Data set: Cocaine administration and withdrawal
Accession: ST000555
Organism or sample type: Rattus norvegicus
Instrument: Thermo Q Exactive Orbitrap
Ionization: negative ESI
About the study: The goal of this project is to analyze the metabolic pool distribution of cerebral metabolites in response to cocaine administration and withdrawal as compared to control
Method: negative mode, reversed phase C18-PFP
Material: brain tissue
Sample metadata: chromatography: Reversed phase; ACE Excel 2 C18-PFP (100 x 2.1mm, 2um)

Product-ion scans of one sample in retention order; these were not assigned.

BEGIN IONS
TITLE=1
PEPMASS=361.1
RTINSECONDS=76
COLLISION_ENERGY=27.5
135.0 6
207.1 7
224.9 100
226.0 5
262.1 5
278.2 10
280.2 3
END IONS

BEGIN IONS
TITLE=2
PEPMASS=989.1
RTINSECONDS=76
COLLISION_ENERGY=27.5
323.1 7
383.2 7
485.1 77
587.0 4
605.0 19
665.0 50
707.3 9
749.1 21
766.9 10
827.1 100
869.3 10
910.8 5
911.4 15
929.2 5
END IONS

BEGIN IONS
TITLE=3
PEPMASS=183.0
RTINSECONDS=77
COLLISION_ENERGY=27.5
139.0 4
165.0 100
END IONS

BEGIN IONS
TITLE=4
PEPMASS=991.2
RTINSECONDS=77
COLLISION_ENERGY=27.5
383.1 6
384.2 4
485.1 56
486.1 50
605.0 12
606.1 19
665.1 33
666.0 55
707.3 4
708.3 8
749.1 10
750.0 25
767.1 4
768.1 8
827.3 45
828.1 100
870.3 14
911.5 12
912.1 35
929.3 3
930.1 12
END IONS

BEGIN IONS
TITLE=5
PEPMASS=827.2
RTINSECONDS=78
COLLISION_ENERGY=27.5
323.1 6
341.0 12
383.1 29
442.9 5
485.3 46
502.9 58
545.1 47
574.3 4
575.0 9
587.0 6
605.0 42
647.2 13
665.0 100
707.3 7
749.2 23
767.1 6
809.1 14
END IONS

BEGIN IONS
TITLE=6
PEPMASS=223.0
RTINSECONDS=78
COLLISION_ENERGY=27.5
205.2 45
206.0 100
END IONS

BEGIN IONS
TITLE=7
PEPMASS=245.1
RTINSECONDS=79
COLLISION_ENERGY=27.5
185.0 14
203.1 100
228.1 11
END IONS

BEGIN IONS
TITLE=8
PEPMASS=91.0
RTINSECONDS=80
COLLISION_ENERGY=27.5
59.0 8
70.9 11
89.0 5
90.9 100
END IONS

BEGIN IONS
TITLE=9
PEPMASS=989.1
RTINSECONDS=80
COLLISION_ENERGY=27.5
341.1 4
383.2 4
442.9 4
485.2 18
503.0 20
545.3 12
574.7 7
586.9 5
605.0 28
647.4 4
665.0 100
707.2 12
749.0 31
766.8 11
827.1 87
869.3 10
911.2 30
929.2 11
971.1 5
END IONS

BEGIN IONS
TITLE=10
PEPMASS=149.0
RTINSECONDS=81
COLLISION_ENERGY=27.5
100.3 2
101.0 18
131.0 1
149.0 100
END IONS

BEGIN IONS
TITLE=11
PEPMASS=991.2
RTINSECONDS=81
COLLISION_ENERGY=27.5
503.1 14
504.0 14
545.2 10
546.3 11
574.9 5
575.9 7
605.0 21
606.0 20
647.2 4
648.1 4
665.1 47
666.0 86
667.2 6
708.3 9
749.0 10
750.0 29
766.9 7
767.9 11
827.2 31
828.1 100
829.1 12
870.4 14
911.5 11
912.2 36
913.3 5
930.0 12
972.2 9
END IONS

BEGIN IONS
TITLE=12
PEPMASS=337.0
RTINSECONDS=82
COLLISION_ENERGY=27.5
154.0 10
207.0 7
224.9 100
226.0 4
END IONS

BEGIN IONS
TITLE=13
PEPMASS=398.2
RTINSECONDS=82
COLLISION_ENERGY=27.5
175.0 4
218.1 100
219.1 14
END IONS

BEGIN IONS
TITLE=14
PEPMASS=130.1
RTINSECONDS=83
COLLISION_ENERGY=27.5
130.2 100
END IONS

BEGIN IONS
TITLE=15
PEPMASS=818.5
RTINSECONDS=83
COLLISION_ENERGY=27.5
626.1 4
656.1 18
677.2 23
698.1 22
707.2 13
737.2 100
758.4 58
779.2 88
779.9 4
788.3 42
END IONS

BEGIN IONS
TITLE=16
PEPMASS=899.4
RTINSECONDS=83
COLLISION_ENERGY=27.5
647.2 4
698.3 3
707.3 6
737.2 38
758.3 17
759.0 6
779.2 26
788.1 11
818.3 100
839.3 56
860.3 61
860.9 6
869.4 31
END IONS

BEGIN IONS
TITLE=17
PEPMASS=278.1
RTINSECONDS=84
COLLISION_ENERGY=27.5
101.0 8
116.0 14
158.1 5
161.0 11
187.9 100
200.1 3
218.1 14
230.1 46
259.9 11
END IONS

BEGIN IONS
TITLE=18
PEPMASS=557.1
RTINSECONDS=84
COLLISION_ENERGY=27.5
188.0 12
230.1 4
278.2 100
END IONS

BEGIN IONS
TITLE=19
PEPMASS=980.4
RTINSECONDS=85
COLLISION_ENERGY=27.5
647.3 4
664.9 4
728.4 8
758.3 6
779.4 13
788.3 8
818.2 50
819.0 5
839.3 19
860.2 23
869.3 32
890.2 4
899.2 100
899.9 22
920.4 76
921.3 4
925.5 3
941.4 80
950.1 34
END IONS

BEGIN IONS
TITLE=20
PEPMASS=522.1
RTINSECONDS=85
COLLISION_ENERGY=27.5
188.0 12
230.1 4
278.1 100
END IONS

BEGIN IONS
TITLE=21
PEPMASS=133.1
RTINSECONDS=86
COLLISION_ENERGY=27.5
133.0 100
END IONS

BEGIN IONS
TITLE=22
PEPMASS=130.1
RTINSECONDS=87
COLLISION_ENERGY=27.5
130.0 100
END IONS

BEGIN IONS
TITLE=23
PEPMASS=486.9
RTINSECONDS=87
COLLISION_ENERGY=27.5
243.1 100
END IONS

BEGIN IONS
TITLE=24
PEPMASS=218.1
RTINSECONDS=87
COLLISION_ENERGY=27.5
88.0 100
146.0 7
END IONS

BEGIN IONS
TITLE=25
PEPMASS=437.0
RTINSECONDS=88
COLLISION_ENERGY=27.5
218.2 100
END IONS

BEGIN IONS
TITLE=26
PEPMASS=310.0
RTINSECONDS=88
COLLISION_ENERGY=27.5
148.0 12
220.0 100
250.0 6
262.1 66
289.7 7
292.1 5
END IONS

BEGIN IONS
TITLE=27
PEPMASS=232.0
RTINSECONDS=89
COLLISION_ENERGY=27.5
79.8 4
80.9 5
151.1 10
152.0 100
153.0 7
END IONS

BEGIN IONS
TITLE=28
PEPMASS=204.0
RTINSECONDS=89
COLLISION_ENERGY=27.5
159.9 100
END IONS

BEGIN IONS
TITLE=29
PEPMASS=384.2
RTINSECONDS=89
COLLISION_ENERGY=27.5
129.0 8
133.9 4
135.0 100
136.1 6
176.1 21
188.0 27
189.0 3
248.1 73
249.1 5
254.0 17
283.0 6
340.1 3
END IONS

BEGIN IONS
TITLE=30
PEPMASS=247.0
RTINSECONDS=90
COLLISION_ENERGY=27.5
118.0 100
127.9 54
END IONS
